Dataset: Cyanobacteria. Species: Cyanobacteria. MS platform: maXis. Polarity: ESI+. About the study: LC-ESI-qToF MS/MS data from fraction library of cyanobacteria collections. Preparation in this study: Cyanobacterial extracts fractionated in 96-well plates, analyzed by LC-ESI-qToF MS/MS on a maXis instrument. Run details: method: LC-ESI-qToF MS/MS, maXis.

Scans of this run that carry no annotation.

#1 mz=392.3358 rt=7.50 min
Product m/z	I(rel)
122.0580	3
164.1035	6
178.1205	12
180.1011	3
192.1370	5
220.1678	12
221.1758	100
222.1804	20
236.1608	25
237.1684	3
238.1806	6
249.2054	3
250.1783	44
251.1807	4
264.1905	4
276.1941	9
290.2080	11
374.3037	53
375.3074	22
390.3000	4

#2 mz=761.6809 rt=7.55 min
Product m/z	I(rel)
178.0893	3
190.1241	4
213.1286	3
233.1183	4
250.1781	3
262.1778	70
263.1807	12
343.1912	4
374.2984	7
389.2694	4
391.2446	7
392.3121	100
393.1802	4
393.3166	20
394.3214	4
517.2592	3
676.2765	3

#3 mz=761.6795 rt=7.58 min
Product m/z	I(rel)
80.0114	4
178.1171	4
179.1344	6
185.0794	4
187.1561	4
199.0952	4
220.1752	4
237.0081	5
239.0865	4
248.1646	4
262.1783	50
263.1791	13
292.2018	5
311.2513	4
351.2184	4
363.2063	4
374.3022	9
374.3462	4
377.3204	4
391.2445	12
392.2477	4
392.3142	100
393.3146	26
394.0648	4
394.3167	6
404.2379	5
407.2159	4
409.2261	4
420.1137	4
448.1287	4
489.2330	5
491.2553	8
498.8971	4
647.4211	4
681.8142	4
759.3011	4

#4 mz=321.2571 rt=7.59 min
Product m/z	I(rel)
111.1166	5
137.0597	6
138.0960	6
165.1233	6
165.1616	7
172.1149	9
184.9955	7
201.9411	6
234.8929	6
239.1696	6
253.1105	6
261.1092	5
261.1928	6
262.0232	7
269.2227	5
281.2450	5
303.2001	5
304.2698	6
305.2877	6
315.1250	7
318.9905	6
319.1453	6
319.1843	6
319.2232	100
319.3069	5

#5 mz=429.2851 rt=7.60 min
Product m/z	I(rel)
163.9643	34
173.1266	37
176.0001	69
178.0759	39
179.1053	35
185.0765	44
207.0086	38
208.1295	38
226.9528	100
256.0593	58
266.0580	46
279.0750	91
289.1551	38
303.2396	36
315.1353	39
318.2196	37
324.2396	46
331.9890	35
354.0805	42
361.2153	43
369.1703	37
369.2773	39
375.9801	39
383.2172	43
387.1195	79
389.3269	48
397.7506	37
399.2402	37
400.2029	38
405.1663	36
409.3144	35
414.1110	35
417.3202	44
425.2271	38
427.2558	39
427.3717	41

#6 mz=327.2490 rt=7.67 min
Product m/z	I(rel)
126.0205	52
135.0563	53
137.1316	45
179.1405	49
183.0326	49
185.0762	62
186.1115	48
187.1175	49
188.9193	58
193.0541	47
197.0476	60
199.1902	52
207.2258	52
209.1581	58
209.1868	47
211.1456	57
211.9675	52
214.0149	51
229.1306	57
247.9352	53
249.2560	54
251.2360	48
254.1513	100
256.1771	69
263.1414	57
267.1673	53
268.1716	58
279.2755	55
281.2375	46
285.1774	51
286.3158	45
287.3201	48
288.3599	45
322.1462	58
325.0636	60
325.2454	77

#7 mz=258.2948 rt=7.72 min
Product m/z	I(rel)
147.0250	41
163.1441	65
166.1288	45
166.1698	61
171.0688	48
177.0224	55
177.0965	59
179.1734	61
182.0642	48
188.9533	53
189.1585	45
196.1737	53
199.0963	47
207.1737	100
214.9235	45
219.1035	52
228.1551	47
238.0995	69
241.9521	49
242.1564	45
245.1382	76
249.1516	56
256.2603	95
256.3038	51

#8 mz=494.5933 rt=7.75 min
Product m/z	I(rel)
133.0241	37
140.0760	34
177.0252	37
184.0729	36
191.1068	40
207.9995	39
220.9301	36
275.0974	50
277.1276	38
277.2170	39
288.9213	100
300.2485	35
320.2377	42
327.2119	40
337.0903	35
344.1302	44
349.1799	45
351.0862	37
356.2616	36
379.2654	36
424.9028	52
425.0982	35
427.3001	37
428.2261	37
453.2846	34
454.2850	37
463.3036	35
466.1330	42
466.3024	37
473.8999	46
474.7667	51
476.1204	41
482.7867	35
488.1794	53
491.3246	48
492.2701	36

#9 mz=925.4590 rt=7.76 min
Product m/z	I(rel)
47.0022	5
85.8856	4
121.1013	4
226.9606	4
250.9107	6
258.9934	4
261.1016	4
318.9393	4
321.9385	4
325.1742	4
341.9300	5
359.2161	4
389.1605	4
413.9393	5
431.3282	5
463.2951	4
517.1830	4
543.9774	4
573.2941	4
581.2735	4
616.7089	4
669.2984	4
677.9794	6
729.1497	4
737.4965	5
789.9857	7
827.6766	4
867.3495	5
869.7245	4
884.2678	4
921.6611	4
921.8725	4
922.0090	100
922.4103	4
922.7473	4
923.0105	37

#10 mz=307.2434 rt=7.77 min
Product m/z	I(rel)
103.0560	15
113.1389	18
116.0572	17
130.0097	22
137.1313	19
148.1807	17
150.0981	16
161.1300	14
163.1519	14
181.1232	16
182.2175	14
183.1184	16
202.1694	19
203.1296	16
215.0375	16
223.9430	19
225.1297	23
242.2000	18
243.1827	16
244.1798	22
250.1140	19
254.1551	16
259.0063	15
259.2504	17
262.2250	15
263.0925	16
277.1243	15
286.1908	22
288.1871	23
294.2108	15
300.7073	16
304.6678	16
305.1575	77
305.2093	100
305.2433	38
305.3025	22

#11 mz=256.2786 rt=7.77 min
Product m/z	I(rel)
65.9698	80
81.9774	63
87.9896	52
102.0887	100
108.0417	52
116.1065	58
118.0831	51
119.0799	56
132.9920	64
136.1196	57
147.1145	53
159.1131	54
164.0809	65
173.1338	57
178.9835	65
185.0867	46
186.9865	51
199.1140	51
199.1365	64
212.2396	44
214.1339	61
214.9150	49
221.1911	59
225.1685	58
226.0323	52
229.1483	65
231.0166	52
232.0642	54
236.9366	47
240.1944	46
254.2249	65

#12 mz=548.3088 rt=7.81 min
Product m/z	I(rel)
115.9607	71
119.0473	68
159.0780	71
161.0941	62
175.1531	68
175.9546	77
179.0883	61
196.1210	56
219.1685	59
220.9367	92
221.1586	70
232.9502	58
276.9620	73
281.0569	65
288.9206	56
291.1606	74
294.2108	56
309.1402	74
325.2640	65
331.2268	53
345.2422	68
347.2416	56
361.2707	77
374.3329	56
391.2202	61
398.1659	58
453.2593	77
460.7844	62
462.3277	56
462.9098	70
467.5321	67
533.3329	61
538.7549	73
545.2684	62
545.3577	100
546.3892	89
